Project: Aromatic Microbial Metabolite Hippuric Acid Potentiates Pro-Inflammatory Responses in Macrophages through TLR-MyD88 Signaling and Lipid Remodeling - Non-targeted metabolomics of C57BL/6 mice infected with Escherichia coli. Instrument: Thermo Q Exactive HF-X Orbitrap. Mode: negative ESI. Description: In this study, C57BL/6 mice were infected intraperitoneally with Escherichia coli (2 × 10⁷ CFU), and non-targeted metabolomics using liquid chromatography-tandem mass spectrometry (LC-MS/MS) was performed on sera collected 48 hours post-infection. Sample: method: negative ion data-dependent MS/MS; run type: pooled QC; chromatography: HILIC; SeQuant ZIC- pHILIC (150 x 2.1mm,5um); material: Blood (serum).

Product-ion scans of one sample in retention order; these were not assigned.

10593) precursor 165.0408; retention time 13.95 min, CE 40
m/z=149.009 | i=100
m/z=121.029 | i=59
m/z=165.041 | i=22
m/z=74.991 | i=9
m/z=136.052 | i=6

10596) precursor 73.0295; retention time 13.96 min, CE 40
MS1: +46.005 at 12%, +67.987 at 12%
m/z=73.029 | i=100
m/z=62.705 | i=3
m/z=53.006 | i=3
m/z=68.198 | i=3
m/z=56.974 | i=3

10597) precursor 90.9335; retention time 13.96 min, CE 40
m/z=74.991 | i=100
m/z=90.934 | i=35
m/z=59.967 | i=7

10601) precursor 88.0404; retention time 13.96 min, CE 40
m/z=88.040 | i=100
m/z=78.959 | i=77
m/z=63.217 | i=34

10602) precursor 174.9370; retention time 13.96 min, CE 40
m/z=156.946 | i=100
m/z=78.959 | i=43

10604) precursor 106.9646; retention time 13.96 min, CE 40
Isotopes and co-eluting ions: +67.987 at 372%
m/z=78.959 | i=100
m/z=76.980 | i=26
m/z=78.954 | i=14

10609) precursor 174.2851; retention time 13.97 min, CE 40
m/z=156.946 | i=100
m/z=78.959 | i=44

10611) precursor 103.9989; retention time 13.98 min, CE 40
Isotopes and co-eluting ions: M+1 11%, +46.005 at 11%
m/z=98.318 | i=100
m/z=62.014 | i=98
m/z=53.483 | i=95
m/z=50.598 | i=90
m/z=63.572 | i=89
m/z=53.169 | i=84

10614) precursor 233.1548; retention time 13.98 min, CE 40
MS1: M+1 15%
m/z=233.155 | i=100
m/z=78.959 | i=18

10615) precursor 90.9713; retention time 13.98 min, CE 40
m/z=74.991 | i=100
m/z=59.967 | i=7
m/z=75.962 | i=2
m/z=90.971 | i=2

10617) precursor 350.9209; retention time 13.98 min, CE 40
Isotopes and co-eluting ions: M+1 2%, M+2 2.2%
m/z=174.957 | i=100
m/z=156.946 | i=69
m/z=78.959 | i=22

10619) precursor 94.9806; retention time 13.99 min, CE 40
m/z=77.970 | i=100
m/z=72.134 | i=5
m/z=59.482 | i=5
m/z=59.646 | i=5
m/z=57.091 | i=4

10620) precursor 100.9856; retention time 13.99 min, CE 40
m/z=73.030 | i=100
m/z=64.939 | i=68

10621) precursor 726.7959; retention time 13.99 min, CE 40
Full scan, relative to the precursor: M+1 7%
m/z=374.868 | i=100
m/z=356.857 | i=40
m/z=550.832 | i=19
m/z=278.870 | i=18
m/z=338.861 | i=8
m/z=463.849 | i=8
m/z=490.375 | i=8
m/z=359.675 | i=7
m/z=491.543 | i=7
m/z=78.959 | i=7
m/z=260.048 | i=6

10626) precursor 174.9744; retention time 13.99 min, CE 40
m/z=156.946 | i=100
m/z=78.959 | i=42

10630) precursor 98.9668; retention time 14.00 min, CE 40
m/z=58.660 | i=100

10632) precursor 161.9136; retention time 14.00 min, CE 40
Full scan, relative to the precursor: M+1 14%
m/z=115.921 | i=100
m/z=161.913 | i=13
m/z=50.016 | i=3
m/z=77.975 | i=3

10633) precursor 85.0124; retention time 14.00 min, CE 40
m/z=50.989 | i=100
m/z=64.133 | i=84
m/z=61.469 | i=77

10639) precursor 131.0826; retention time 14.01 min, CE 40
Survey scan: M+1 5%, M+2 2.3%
m/z=131.083 | i=100
m/z=60.157 | i=5
m/z=61.749 | i=5

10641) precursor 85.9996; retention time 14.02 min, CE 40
m/z=86.000 | i=100

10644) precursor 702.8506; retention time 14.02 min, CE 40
m/z=174.957 | i=100
m/z=156.946 | i=61
m/z=350.921 | i=45
m/z=571.625 | i=26
m/z=683.188 | i=25
m/z=109.079 | i=23
m/z=154.057 | i=21
m/z=259.047 | i=19

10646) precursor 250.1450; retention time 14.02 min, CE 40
m/z=250.145 | i=100
m/z=78.959 | i=33
m/z=231.875 | i=32
m/z=216.850 | i=20
m/z=232.873 | i=12
m/z=178.052 | i=8
m/z=217.849 | i=6
m/z=218.119 | i=6
m/z=234.114 | i=5
m/z=245.856 | i=4
m/z=94.873 | i=4
m/z=134.861 | i=4
m/z=59.045 | i=3

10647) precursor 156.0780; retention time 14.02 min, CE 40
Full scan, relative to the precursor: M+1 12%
m/z=78.959 | i=100

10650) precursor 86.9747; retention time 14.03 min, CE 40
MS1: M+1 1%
m/z=78.959 | i=100

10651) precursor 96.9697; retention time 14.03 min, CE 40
m/z=78.959 | i=100
m/z=78.967 | i=37
m/z=96.969 | i=13
m/z=76.970 | i=4
m/z=85.985 | i=3
m/z=56.001 | i=2

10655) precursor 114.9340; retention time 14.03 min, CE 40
m/z=114.934 | i=100
m/z=97.931 | i=30
m/z=71.050 | i=4
m/z=57.984 | i=3

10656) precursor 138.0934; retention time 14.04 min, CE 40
m/z=108.022 | i=100
m/z=138.093 | i=7
m/z=104.993 | i=5

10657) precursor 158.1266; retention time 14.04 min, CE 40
m/z=78.959 | i=100
m/z=158.127 | i=31
m/z=80.963 | i=10
m/z=79.963 | i=9
m/z=130.066 | i=6
m/z=128.051 | i=5
m/z=90.063 | i=4
m/z=82.032 | i=4
m/z=59.041 | i=3

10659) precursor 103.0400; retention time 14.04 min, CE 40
m/z=67.612 | i=100
m/z=58.900 | i=88
m/z=75.305 | i=86
m/z=59.160 | i=86
m/z=64.561 | i=83
m/z=85.727 | i=77

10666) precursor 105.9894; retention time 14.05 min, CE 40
m/z=59.996 | i=100
m/z=78.959 | i=12
m/z=84.099 | i=9
